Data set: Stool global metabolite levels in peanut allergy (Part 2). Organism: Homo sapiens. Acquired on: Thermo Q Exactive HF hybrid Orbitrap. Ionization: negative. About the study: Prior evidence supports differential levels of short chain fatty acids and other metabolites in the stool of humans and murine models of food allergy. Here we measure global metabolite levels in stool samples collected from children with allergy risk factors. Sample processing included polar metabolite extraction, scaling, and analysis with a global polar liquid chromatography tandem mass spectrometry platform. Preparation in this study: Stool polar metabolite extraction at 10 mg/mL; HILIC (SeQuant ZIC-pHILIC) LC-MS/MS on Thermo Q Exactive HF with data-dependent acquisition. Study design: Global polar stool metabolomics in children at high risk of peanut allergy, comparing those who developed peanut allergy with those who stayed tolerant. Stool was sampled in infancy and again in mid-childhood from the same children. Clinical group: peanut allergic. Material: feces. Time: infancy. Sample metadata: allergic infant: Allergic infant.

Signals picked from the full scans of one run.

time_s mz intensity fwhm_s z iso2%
338 150.0013 5.2e4 7 - -
338 98.0239 5.2e4 10 - -
338 471.2824 5.1e4 8 - -
338 249.0973 4.9e4 13 - -
339 165.0410 2.3e5 13 - -
339 112.0224 2.2e5 10 - -
339 123.9013 7.1e4 16 - -
339 222.5522 6.9e4 18 - -
339 213.0876 6.5e4 15 - -
339 367.1228 5.9e4 9 - -
339 130.0654 5.4e4 14 - -
339 171.5403 5.3e4 17 - -
339 451.0966 4.8e4 7 - -
339 434.1469 4.7e4 17 - -
341 143.1070 1.7e5 27 - -
341 360.1261 1.2e5 12 - -
341 130.0866 1.0e5 16 - -
341 199.0764 9.7e4 34 - -
341 374.1051 9.2e4 10 - -
341 116.0708 9.0e4 33 - -
341 114.9353 6.8e4 19 - -
341 167.0164 6.1e4 7 - -
341 346.1100 6.0e4 16 - -
341 164.9856 5.1e4 11 - -
342 277.1192 3.1e5 34 - -
342 115.0392 2.0e5 14 - -
342 222.0770 1.7e5 26 - -
342 262.1294 1.5e5 34 - -
342 186.0555 1.5e5 23 - -
342 371.0917 9.8e4 14 - -
342 302.1106 6.5e4 22 2 -
342 408.0755 6.3e4 12 - -
342 394.1354 5.6e4 11 - -
342 146.0241 5.6e4 19 - -
344 255.0886 1.8e5 25 - -
344 366.1189 1.8e5 17 - -
344 245.1139 1.4e5 32 - -
344 106.0402 7.8e4 7 - -
344 265.0929 6.9e4 9 - -
344 381.1121 5.7e4 13 - -
